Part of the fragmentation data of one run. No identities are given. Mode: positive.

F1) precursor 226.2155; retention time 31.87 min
[86.1093, 30%], [100.0502, 25%], [123.1191, 6%], [141.0296, 17%], [150.0833, 15%], [164.9966, 4%], [166.0473, 100%], [167.0809, 61%], [184.1605, 5%], [208.1509, 15%], [209.1888, 6%]

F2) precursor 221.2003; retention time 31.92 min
[111.0618, 7%], [119.1129, 10%], [127.0689, 5%], [133.0894, 15%], [135.0449, 7%], [136.0390, 21%], [150.1123, 29%], [159.0221, 5%], [161.0485, 45%], [161.9832, 19%], [163.0623, 21%], [164.0675, 15%], [175.1556, 27%], [177.1156, 12%], [180.0757, 9%], [193.2365, 7%], [203.1249, 100%], [204.1156, 15%]

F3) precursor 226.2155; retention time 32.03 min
[86.0896, 37%], [100.0424, 28%], [123.0552, 6%], [141.0109, 23%], [150.0202, 10%], [165.1620, 6%], [166.0230, 100%], [167.0612, 66%], [168.1681, 5%], [184.1870, 7%], [208.1663, 12%], [209.1709, 6%]

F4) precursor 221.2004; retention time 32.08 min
[110.9868, 10%], [124.0155, 7%], [136.0560, 16%], [136.8608, 6%], [147.0834, 19%], [147.9273, 15%], [150.1378, 10%], [160.9926, 31%], [162.0339, 38%], [163.0732, 17%], [164.0693, 15%], [175.0833, 20%], [177.1109, 12%], [179.0702, 18%], [180.0742, 15%], [193.0761, 6%], [203.1520, 100%], [203.9432, 8%]

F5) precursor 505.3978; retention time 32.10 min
[305.1850, 13%], [329.1666, 18%], [351.1995, 12%], [362.1758, 9%], [375.2225, 10%], [411.2585, 13%], [421.1001, 22%], [423.0812, 12%], [431.2239, 10%], [445.1822, 38%], [446.1357, 11%], [447.2319, 31%], [460.3771, 10%], [487.4381, 66%], [488.2982, 27%], [496.2549, 14%], [497.0128, 100%], [505.3917, 90%]

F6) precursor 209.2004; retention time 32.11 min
[83.1163, 7%], [100.0626, 26%], [124.0567, 13%], [135.0336, 9%], [138.1449, 6%], [139.0945, 28%], [148.9637, 68%], [151.1055, 5%], [152.0402, 42%], [153.0954, 21%], [165.1070, 6%], [166.1168, 8%], [166.9840, 41%], [180.0465, 5%], [182.1136, 93%], [190.1976, 8%], [191.0500, 100%], [192.1128, 26%]

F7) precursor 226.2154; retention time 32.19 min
[86.0695, 32%], [100.0886, 32%], [123.1338, 6%], [141.0602, 19%], [150.1080, 11%], [165.1530, 8%], [166.0878, 100%], [167.1155, 64%], [168.1780, 6%], [208.1536, 12%], [209.1932, 8%]

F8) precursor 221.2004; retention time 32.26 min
[104.0194, 5%], [121.0450, 8%], [136.1724, 21%], [137.1046, 5%], [139.1722, 11%], [150.1384, 18%], [151.0828, 7%], [161.1051, 52%], [162.0034, 22%], [163.0905, 12%], [164.1596, 14%], [165.0284, 15%], [175.1302, 24%], [180.0536, 6%], [189.1552, 13%], [193.0978, 16%], [203.0974, 100%], [204.2457, 26%]

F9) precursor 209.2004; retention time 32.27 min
[109.0287, 4%], [124.0714, 14%], [139.0419, 20%], [148.9414, 90%], [151.0882, 9%], [152.0955, 40%], [153.1998, 23%], [163.0641, 17%], [166.1007, 18%], [166.9780, 44%], [182.1663, 83%], [191.0298, 100%], [192.2460, 23%]

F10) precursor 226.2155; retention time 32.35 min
[86.0727, 32%], [100.0428, 34%], [123.0598, 4%], [141.0640, 14%], [150.1711, 10%], [166.0557, 100%], [167.1263, 58%], [168.2188, 4%], [184.0760, 5%], [208.1413, 14%], [209.1165, 9%]

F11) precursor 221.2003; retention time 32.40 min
[118.0532, 15%], [122.1482, 5%], [123.0436, 4%], [136.1590, 8%], [147.1630, 5%], [152.9947, 4%], [161.0256, 32%], [162.0374, 28%], [163.0403, 24%], [175.1433, 34%], [179.1761, 22%], [180.0431, 12%], [193.1260, 11%], [203.1143, 100%]

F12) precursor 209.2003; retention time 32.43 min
[100.0748, 21%], [122.0805, 4%], [125.1468, 5%], [139.0873, 27%], [148.9984, 100%], [152.1474, 32%], [153.1545, 22%], [163.1132, 6%], [167.0604, 58%], [168.0387, 5%], [181.0965, 6%], [191.0996, 92%], [192.2382, 22%]

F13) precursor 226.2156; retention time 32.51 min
[86.0832, 30%], [100.0532, 29%], [123.1046, 4%], [141.1452, 20%], [150.0841, 10%], [166.0141, 100%], [167.1591, 53%], [168.0433, 5%], [184.1100, 4%], [208.1839, 16%], [209.2256, 8%]

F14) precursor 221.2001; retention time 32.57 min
[109.0241, 11%], [133.1392, 9%], [136.1096, 20%], [137.1584, 8%], [147.0879, 7%], [150.1763, 13%], [161.0167, 26%], [161.9944, 41%], [164.1110, 21%], [165.1068, 18%], [174.9903, 20%], [177.1981, 9%], [179.0950, 26%], [180.0884, 7%], [193.1165, 23%], [203.1268, 100%], [204.0778, 37%], [205.1018, 5%]

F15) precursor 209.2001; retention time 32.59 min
[124.0110, 14%], [135.1469, 6%], [139.1272, 22%], [149.0026, 73%], [152.1251, 33%], [153.1754, 10%], [167.0921, 29%], [181.1490, 7%], [182.1487, 74%], [191.1195, 100%], [192.1718, 18%]

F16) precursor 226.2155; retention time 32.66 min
[86.0607, 31%], [100.0643, 24%], [123.0395, 5%], [141.0604, 18%], [150.0120, 14%], [165.0760, 6%], [166.0089, 100%], [167.0660, 59%], [168.1526, 4%], [184.0556, 5%], [208.0889, 15%], [209.0837, 8%]

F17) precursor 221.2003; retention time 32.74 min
[133.0455, 6%], [135.9353, 18%], [150.1555, 6%], [158.0583, 6%], [160.9554, 33%], [162.0387, 16%], [163.1225, 13%], [164.1489, 16%], [165.1085, 14%], [175.1014, 31%], [177.1839, 15%], [179.0063, 18%], [193.2143, 13%], [203.0224, 100%], [204.0785, 32%]

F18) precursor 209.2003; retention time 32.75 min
[100.0788, 21%], [110.1286, 8%], [124.0908, 10%], [139.0556, 22%], [148.9824, 88%], [152.0744, 40%], [153.1585, 25%], [163.0395, 8%], [166.1292, 12%], [167.1288, 48%], [181.1452, 7%], [182.1257, 84%], [190.9999, 100%], [192.1558, 21%]

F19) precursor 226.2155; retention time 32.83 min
[86.0922, 30%], [100.0341, 30%], [123.1276, 6%], [141.0283, 19%], [150.0651, 11%], [165.0963, 7%], [166.0301, 100%], [167.0778, 73%], [184.1119, 5%], [208.1087, 19%], [209.1717, 9%]

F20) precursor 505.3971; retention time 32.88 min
[329.2602, 20%], [345.0612, 10%], [349.2499, 9%], [355.0139, 11%], [375.2856, 9%], [417.2529, 14%], [420.0359, 22%], [421.0561, 23%], [423.1570, 17%], [445.2309, 34%], [446.4621, 12%], [447.2386, 29%], [463.1396, 10%], [469.5572, 11%], [487.2620, 100%], [488.3661, 25%], [496.8507, 99%], [497.4921, 50%]

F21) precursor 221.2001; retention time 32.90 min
[113.0620, 6%], [121.0233, 5%], [125.0756, 9%], [133.1354, 17%], [136.1592, 9%], [147.0902, 7%], [150.0711, 19%], [160.9862, 53%], [161.9780, 26%], [162.9396, 7%], [164.0979, 16%], [165.1950, 18%], [168.0647, 9%], [175.0745, 19%], [179.0499, 14%], [179.9637, 10%], [193.2217, 10%], [202.9932, 100%]

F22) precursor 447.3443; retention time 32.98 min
[85.0970, 39%], [86.0955, 10%], [99.0541, 27%], [100.0689, 8%], [141.0584, 98%], [142.1052, 56%], [148.9688, 7%], [149.9573, 4%], [289.2497, 62%], [290.1829, 100%], [307.1641, 22%], [308.2175, 36%]

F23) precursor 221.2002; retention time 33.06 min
[95.0972, 10%], [113.1376, 7%], [118.0910, 5%], [133.0561, 14%], [149.0535, 5%], [150.1551, 9%], [159.1379, 5%], [161.0652, 44%], [162.0370, 27%], [162.9750, 9%], [164.0260, 16%], [165.0102, 7%], [175.0376, 30%], [179.0408, 27%], [180.1466, 6%], [193.2246, 20%], [203.1175, 100%], [204.1527, 8%]

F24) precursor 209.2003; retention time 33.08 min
[100.0806, 17%], [109.0838, 4%], [124.0775, 14%], [139.0721, 27%], [148.9588, 75%], [151.1405, 5%], [152.0678, 37%], [153.0986, 13%], [163.1300, 9%], [166.9739, 36%], [167.8898, 5%], [173.0905, 4%], [181.0779, 9%], [182.1256, 84%], [190.9767, 100%], [192.1097, 21%]

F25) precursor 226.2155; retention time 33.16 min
[72.0815, 5%], [86.0680, 35%], [100.0557, 31%], [123.1585, 5%], [141.0677, 21%], [150.1882, 10%], [166.0974, 100%], [167.1384, 66%], [168.2167, 4%], [184.1584, 4%], [208.1632, 16%], [209.1163, 8%]

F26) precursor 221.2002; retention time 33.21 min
[120.9238, 11%], [134.9720, 12%], [136.1265, 19%], [137.0329, 19%], [150.1710, 15%], [161.0382, 51%], [161.9930, 56%], [163.0881, 60%], [164.1267, 12%], [175.1227, 31%], [176.9373, 31%], [179.1110, 39%], [180.0237, 31%], [185.1808, 10%], [192.9781, 16%], [203.0779, 100%], [204.0946, 33%], [205.2056, 12%]

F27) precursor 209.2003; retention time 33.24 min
[110.0709, 4%], [124.0669, 15%], [125.0131, 8%], [135.0956, 4%], [139.0573, 33%], [149.0316, 73%], [150.1296, 7%], [152.1669, 34%], [153.1440, 21%], [166.9980, 37%], [182.1454, 80%], [191.0216, 100%], [192.1465, 28%]

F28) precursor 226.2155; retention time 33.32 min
[86.0683, 27%], [100.0445, 24%], [123.0648, 5%], [141.0934, 19%], [150.0432, 12%], [166.0521, 100%], [167.0860, 58%], [169.1424, 6%], [208.1501, 16%], [209.1541, 7%]

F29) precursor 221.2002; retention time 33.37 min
[84.9968, 8%], [109.0457, 12%], [118.0664, 6%], [135.1348, 6%], [136.1292, 39%], [150.0591, 7%], [160.9873, 65%], [162.0221, 56%], [163.0132, 13%], [164.1520, 28%], [165.0779, 24%], [175.1520, 27%], [177.0879, 29%], [178.1782, 10%], [179.1637, 47%], [193.0913, 25%], [203.0819, 100%], [204.1374, 9%]

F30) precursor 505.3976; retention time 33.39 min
[311.3576, 7%], [329.2652, 22%], [375.2758, 7%], [387.2561, 10%], [399.2493, 7%], [419.8813, 14%], [420.9676, 18%], [423.1439, 10%], [445.3889, 32%], [447.2638, 18%], [459.3699, 11%], [460.4153, 8%], [469.5163, 11%], [486.7867, 13%], [487.5539, 43%], [488.4442, 24%], [497.0742, 100%], [497.9434, 7%]

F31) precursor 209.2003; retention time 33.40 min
[113.0115, 5%], [124.1310, 18%], [135.0739, 4%], [138.1039, 4%], [139.1040, 37%], [148.9582, 99%], [152.1646, 47%], [153.0771, 27%], [163.0845, 7%], [165.1906, 5%], [166.0905, 12%], [167.0014, 62%], [181.1125, 9%], [182.1242, 79%], [190.0671, 13%], [191.0440, 100%], [192.1957, 29%]

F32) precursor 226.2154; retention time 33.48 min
[86.1006, 37%], [100.0744, 26%], [123.1010, 6%], [141.1315, 20%], [150.0861, 14%], [166.0875, 100%], [167.1214, 70%], [168.1503, 5%], [184.1069, 6%], [209.1309, 10%]

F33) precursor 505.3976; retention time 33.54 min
[329.2894, 23%], [363.2247, 14%], [373.2054, 10%], [417.3424, 12%], [420.2087, 16%], [420.9915, 21%], [423.0810, 12%], [445.2141, 44%], [446.3385, 14%], [447.2627, 26%], [449.3318, 11%], [459.3905, 12%], [463.3004, 11%], [469.2660, 13%], [487.3463, 70%], [488.3614, 42%], [496.8004, 100%], [497.4679, 20%]

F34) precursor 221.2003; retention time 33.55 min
[121.0243, 12%], [123.1182, 16%], [133.1496, 29%], [136.0324, 22%], [137.0604, 18%], [150.1456, 14%], [160.9776, 57%], [162.0320, 48%], [163.0553, 21%], [164.1178, 20%], [165.1967, 12%], [175.0968, 38%], [179.1649, 36%], [189.1753, 10%], [193.1238, 13%], [203.1545, 100%], [204.1607, 18%], [212.1759, 13%]

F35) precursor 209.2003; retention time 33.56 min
[100.1234, 15%], [124.0690, 9%], [134.9109, 4%], [139.0064, 38%], [148.9714, 74%], [152.1703, 32%], [153.1251, 19%], [163.0745, 7%], [166.1618, 15%], [167.0034, 52%], [181.1916, 7%], [182.2241, 68%], [191.0958, 100%], [192.1969, 13%]

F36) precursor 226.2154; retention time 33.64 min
[86.0933, 35%], [100.0649, 28%], [123.1534, 7%], [141.0724, 17%], [150.0423, 11%], [166.0567, 100%], [167.0984, 65%], [168.0581, 5%], [169.1903, 4%], [208.1283, 14%], [209.1695, 7%]

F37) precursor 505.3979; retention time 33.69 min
[319.0120, 6%], [329.2520, 13%], [355.2105, 10%], [355.9917, 7%], [385.3896, 7%], [391.4184, 6%], [417.3589, 19%], [420.1135, 12%], [421.1054, 14%], [423.2718, 11%], [443.4378, 8%], [445.2138, 25%], [447.0983, 17%], [449.0568, 6%], [458.8069, 6%], [487.3839, 63%], [488.2948, 42%], [497.1516, 100%]

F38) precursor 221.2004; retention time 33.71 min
[121.0648, 5%], [123.0251, 10%], [125.0859, 7%], [133.1315, 14%], [136.0551, 19%], [151.1217, 38%], [160.1984, 7%], [161.0120, 42%], [161.9267, 28%], [162.9964, 23%], [164.1054, 14%], [175.1396, 24%], [177.1119, 19%], [178.1364, 9%], [179.9302, 9%], [193.0769, 18%], [203.1191, 100%], [204.0531, 33%]

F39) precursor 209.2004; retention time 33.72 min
[100.0903, 24%], [123.9599, 16%], [125.0320, 4%], [135.1689, 6%], [139.0945, 31%], [148.9765, 70%], [151.1175, 6%], [152.0605, 33%], [153.0814, 19%], [163.1384, 5%], [166.1094, 15%], [166.9942, 36%], [181.0363, 8%], [182.1353, 100%], [191.0565, 88%], [192.2219, 15%]

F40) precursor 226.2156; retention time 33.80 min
[86.0588, 28%], [100.0804, 25%], [123.0918, 5%], [140.9602, 21%], [150.1219, 11%], [165.1094, 4%], [166.0193, 100%], [167.0726, 60%], [167.9835, 5%], [208.0664, 14%], [209.1506, 5%]

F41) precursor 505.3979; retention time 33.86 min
[329.2931, 17%], [331.1421, 8%], [385.2863, 8%], [399.2002, 8%], [417.4538, 18%], [420.1655, 12%], [428.4351, 9%], [431.4189, 14%], [443.3906, 11%], [444.7088, 10%], [445.3839, 33%], [446.5345, 8%], [447.2780, 23%], [461.4115, 12%], [487.5079, 72%], [488.3264, 25%], [496.9009, 100%], [497.5404, 25%]

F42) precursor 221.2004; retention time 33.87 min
[80.9232, 5%], [122.9923, 8%], [124.0667, 6%], [136.0139, 16%], [149.1247, 7%], [149.9676, 9%], [154.9548, 5%], [160.9898, 32%], [161.9944, 38%], [163.1441, 18%], [164.1268, 19%], [165.1023, 15%], [175.0957, 9%], [178.0033, 6%], [179.1779, 11%], [193.0758, 11%], [203.1133, 100%], [204.1626, 12%]

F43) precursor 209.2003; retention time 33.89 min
[121.0585, 5%], [124.1587, 9%], [135.0666, 6%], [139.0926, 26%], [149.0295, 78%], [152.0416, 46%], [163.0987, 5%], [166.1410, 11%], [166.9891, 42%], [181.1888, 6%], [182.1360, 100%], [191.0725, 96%], [192.1122, 18%]

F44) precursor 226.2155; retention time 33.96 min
[86.0998, 28%], [100.1318, 28%], [123.0634, 8%], [141.0619, 20%], [150.0670, 12%], [165.1461, 5%], [166.0581, 100%], [167.0745, 59%], [169.1529, 5%], [208.1115, 16%], [209.1079, 7%]

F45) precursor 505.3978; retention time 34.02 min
[341.4068, 8%], [370.8994, 13%], [385.1074, 9%], [387.2114, 7%], [393.2807, 10%], [420.1597, 16%], [421.1746, 17%], [423.0894, 8%], [431.2846, 9%], [445.3524, 22%], [447.2850, 33%], [459.3816, 9%], [460.5164, 8%], [487.4669, 48%], [488.4234, 22%], [496.8463, 100%], [497.5146, 39%], [505.4006, 79%]

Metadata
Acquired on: LTQ Velos ETD
Method: LC-MS/MS lipidomics positive mode
Run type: blank
Study: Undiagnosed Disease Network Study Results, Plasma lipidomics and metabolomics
